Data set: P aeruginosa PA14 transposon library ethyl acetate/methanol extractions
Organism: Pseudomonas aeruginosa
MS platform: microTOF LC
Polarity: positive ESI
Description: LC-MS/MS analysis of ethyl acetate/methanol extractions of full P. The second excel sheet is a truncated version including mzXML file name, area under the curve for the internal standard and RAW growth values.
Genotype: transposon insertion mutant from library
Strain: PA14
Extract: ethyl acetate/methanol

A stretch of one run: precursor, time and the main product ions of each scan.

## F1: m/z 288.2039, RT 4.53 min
strong (>30%): 159.069 175.065 186.088 286.188
medium (5-30%): 146.061 147.067 160.071 162.057 172.078 173.083 176.069 187.093 188.072 214.126
weak (<5%): 120.056 130.067 131.066 145.052 158.062 161.075 174.062 189.082 190.079 198.101 200.070 202.088 216.102 228.139 256.164 270.184 285.202

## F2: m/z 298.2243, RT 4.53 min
strong (>30%): 159.072 172.080
medium (5-30%): 158.062 160.075 173.086 184.073 185.087 186.092 196.075 198.095 200.110 210.094 212.109 296.204
weak (<5%): 117.072 130.069 145.063 156.102 168.119 174.089 175.068 177.044 183.069 197.083 199.101 201.113 209.076 211.098 214.125 215.128 224.101 225.123 226.196 228.139 256.164 270.195

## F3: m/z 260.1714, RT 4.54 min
strong (>30%): 146.062 175.065 176.068 186.061 188.076
medium (5-30%): 130.069 147.068 154.078 158.059 159.076 172.075 178.881 189.083 190.073 204.111 244.049 258.155

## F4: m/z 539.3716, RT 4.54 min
strong (>30%): 270.188 272.204
medium (5-30%): 185.088 271.191 273.210
weak (<5%): 159.006 269.148 276.783 288.191 305.141 329.178 332.971 373.949 450.017 498.601 523.104

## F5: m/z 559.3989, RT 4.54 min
strong (>30%): 272.205 288.199
medium (5-30%): 270.187 271.190 273.206 289.203
weak (<5%): 159.076 162.059 188.083 274.218 284.198 285.115 286.179 287.219 290.205 299.235 301.190 442.289

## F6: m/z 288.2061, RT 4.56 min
strong (>30%): 159.070
medium (5-30%): 158.061 160.074 162.057 172.078 175.065 176.071 186.091 188.073 270.187 286.187
weak (<5%): 130.067 144.047 146.063 147.070 163.058 173.084 184.076 187.095 189.078 200.108 202.089 214.124 228.142 242.159

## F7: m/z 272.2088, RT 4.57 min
strong (>30%): 159.071 172.077 270.187
medium (5-30%): 160.075 168.083 173.083 175.065 184.078 185.084 186.084
weak (<5%): 117.058 130.069 145.055 146.062 156.086 158.063 169.085 183.067 187.061 188.073 198.093 199.103 200.078 202.090 214.127

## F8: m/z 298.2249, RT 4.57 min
strong (>30%): 159.070 172.078
medium (5-30%): 146.060 158.064 160.075 173.085 184.077 185.082 186.093 198.095 199.098 210.092 296.202
weak (<5%): 130.064 145.053 147.070 176.070 183.075 187.097 196.078 200.107 211.090 212.106 224.108 228.139

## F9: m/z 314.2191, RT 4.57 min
strong (>30%): 159.069 160.077 162.058 172.079 175.065 184.079
medium (5-30%): 91.056 130.069 144.072 146.063 158.061 171.065 173.079 174.053 176.072 181.086 183.070 185.086 186.093 188.074 189.081 196.079 197.085 198.094 199.105 202.085 204.101 210.094 211.111 214.119 216.100 224.114 226.128 230.119 296.207 312.200

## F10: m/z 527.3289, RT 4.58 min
strong (>30%): 211.131 231.188 239.088 250.170 263.045 272.202 288.200 289.198 357.185 358.205 368.275 381.270
medium (5-30%): 186.095 213.095 227.270 240.096 286.219 299.224 328.150 349.155 356.037 380.286 382.273 382.469 405.154

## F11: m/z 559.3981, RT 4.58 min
strong (>30%): 270.189 272.201 288.199
medium (5-30%): 159.070 162.061 186.087 202.067 271.174 273.214 289.198 298.210 343.237 367.750 487.138
weak (<5%): 255.206 256.205 274.212 275.215 285.073 288.011 290.216 355.147 434.229 488.349

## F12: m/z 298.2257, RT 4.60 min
strong (>30%): 159.071 172.079
medium (5-30%): 145.054 160.075 173.083 184.078 186.094 198.093 296.204
weak (<5%): 146.066 158.062 162.054 168.081 177.045 183.071 185.082 187.099 196.077 197.085 199.100 200.107 210.094 211.098 212.107 213.113 224.109 225.116

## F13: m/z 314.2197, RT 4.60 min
strong (>30%): 158.061 159.068 172.079
medium (5-30%): 130.061 146.061 160.075 162.057 174.061 175.063 176.072 183.072 184.077 185.086 186.089 188.073 189.082 196.074 198.096 199.102 200.113 202.087 210.095 212.115 216.104 240.141 244.138 245.110 296.205 297.203 312.204
weak (<5%): 161.081 173.084 197.092 226.126 230.127 238.123

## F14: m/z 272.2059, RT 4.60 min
strong (>30%): 159.068 172.079 184.077 185.086 186.059 270.186
medium (5-30%): 146.063 160.070 173.082 175.067 187.066 188.070 200.080
weak (<5%): 116.053 118.060 129.067 130.071 147.066 150.874 158.057 168.084 169.087 170.066 176.066 183.073 198.093 201.069 202.088 212.109 215.118 216.101 244.128 244.906 254.148 256.164

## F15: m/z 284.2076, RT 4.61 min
strong (>30%): 146.062 175.064 186.059 284.204
medium (5-30%): 147.069 159.069 170.066 172.078 174.056 176.070 184.078 185.084 187.064 188.072 189.080 200.072 202.089
weak (<5%): 105.052 130.050 132.053 145.959 148.077 162.060 165.123 167.070 171.098 198.094 199.074 201.083 214.085 216.107 226.145 228.146 242.145 244.158 246.184

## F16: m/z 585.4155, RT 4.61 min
strong (>30%): 298.218
medium (5-30%): 288.198 296.206 299.218
weak (<5%): 72.081 212.109 245.115 269.211 270.184 286.185 289.199 296.999 297.203 300.224 305.263 314.203 379.164 431.126 561.285

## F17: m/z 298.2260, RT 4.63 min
strong (>30%): 159.071 172.079
medium (5-30%): 145.057 146.060 160.074 173.084 184.078 186.092 198.095 296.204
weak (<5%): 130.063 158.062 174.089 175.063 177.045 183.070 185.084 188.075 196.081 197.084 199.099 200.108 210.093 211.096 212.110 224.110 242.156

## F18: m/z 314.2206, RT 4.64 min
strong (>30%): 159.070 172.079
medium (5-30%): 146.062 158.062 160.075 162.058 173.079 174.059 175.064 176.072 183.071 184.078 185.086 186.089 187.095 188.075 196.077 198.095 202.094 212.110 216.108 230.121 296.206
weak (<5%): 130.069 171.068 199.100 200.109 203.092 207.036 210.092 224.104 225.042 241.141 244.138 297.208 312.205

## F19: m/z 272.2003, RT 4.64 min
strong (>30%): 270.191 272.199
medium (5-30%): 130.069 146.065 154.070 159.070 160.073 172.078 173.080 175.063 184.077 185.082 186.062 188.075
weak (<5%): 143.063 144.071 145.044 147.093 156.078 158.067 161.051 162.055 168.085 174.079 183.068 187.057 189.074 189.976 193.995 198.104 200.107 221.789 228.136 244.198 245.179 263.883

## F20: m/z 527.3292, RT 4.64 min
strong (>30%): 211.129 288.191 357.198 381.262
medium (5-30%): 146.067 187.060 212.133 213.141 224.092 235.081 237.060 249.184 270.191 273.200 274.180 298.210 314.206 351.207 357.652 358.193 359.195 378.263 382.259 406.232 441.231 442.960

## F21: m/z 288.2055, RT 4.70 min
strong (>30%): 175.066 186.058 188.073 286.187
medium (5-30%): 146.063 147.069 159.071 176.070 187.060 189.079 202.088
weak (<5%): 158.065 160.074 172.078 174.056 177.072 200.076 203.091

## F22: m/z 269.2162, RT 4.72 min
strong (>30%): 146.077 159.067 168.083 172.079 184.080 185.085 186.060
medium (5-30%): 77.039 173.084 189.976 199.106 206.925 228.136 252.181 267.280

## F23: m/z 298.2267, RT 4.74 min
strong (>30%): 159.071 172.079
medium (5-30%): 160.075 173.084 184.078 185.086 186.094 198.095 296.203
weak (<5%): 130.066 145.056 146.060 158.064 174.091 177.045 183.072 196.076 199.099 200.110 210.095 211.102 212.109 214.124 224.108 228.144

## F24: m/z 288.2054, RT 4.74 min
strong (>30%): 175.067 186.058 188.074 286.190
medium (5-30%): 146.063 147.070 159.071 174.058 176.070 187.061 189.081 202.089
weak (<5%): 162.054 172.079 177.071 200.076 201.082

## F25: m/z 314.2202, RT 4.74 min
strong (>30%): 159.071 184.079 314.216
medium (5-30%): 144.048 158.064 160.075 162.056 172.079 173.081 174.059 175.065 176.072 183.072 185.083 186.092 188.072 196.078 198.095 202.092 216.110 224.110 230.116 296.208 312.212
weak (<5%): 132.044 146.065 147.066 171.065 189.076 197.087 199.098 200.099 210.096 212.105 214.123 240.147

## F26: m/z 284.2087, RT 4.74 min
strong (>30%): 175.067 184.079 186.057
medium (5-30%): 146.061 147.071 159.069 172.080 173.087 174.057 185.084 188.073 189.077 198.093 200.074 201.084 202.088
weak (<5%): 116.056 130.069 133.052 135.059 145.052 158.065 160.077 161.046 162.056 168.082 170.062 176.074 183.066 183.997 187.062 192.064 203.090 214.090 215.100 243.979

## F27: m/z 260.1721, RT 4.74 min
strong (>30%): 146.059 175.067 186.057
medium (5-30%): 133.066 147.066 158.055 159.014 159.070 162.050 176.070 188.070 189.076 191.058 203.134 225.123 258.154

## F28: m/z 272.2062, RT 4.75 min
strong (>30%): 159.069 172.079 184.080 185.084 270.185
medium (5-30%): 96.087 147.077 158.195 160.060 168.077 173.078 174.069 175.053 186.091 187.088 188.071 228.984 270.111 270.331

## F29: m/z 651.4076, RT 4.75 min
strong (>30%): 153.129 171.140
medium (5-30%): 107.089 111.114 135.121 153.053 154.133 172.147 183.065 189.153 239.088 257.104
weak (<5%): 69.072 75.044 85.029 97.026 109.102 127.041 129.060 143.124 147.062 151.106 177.061 179.077 181.155 217.180 258.106 276.942 293.121 293.944 294.147 295.136 304.195 341.303 392.161 550.083

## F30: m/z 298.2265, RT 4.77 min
strong (>30%): 159.071 172.079
medium (5-30%): 158.062 160.076 173.085 184.079 186.096 198.095 296.204
weak (<5%): 130.066 145.054 146.063 174.088 185.084 196.079 197.088 199.102 200.110 210.095 212.110
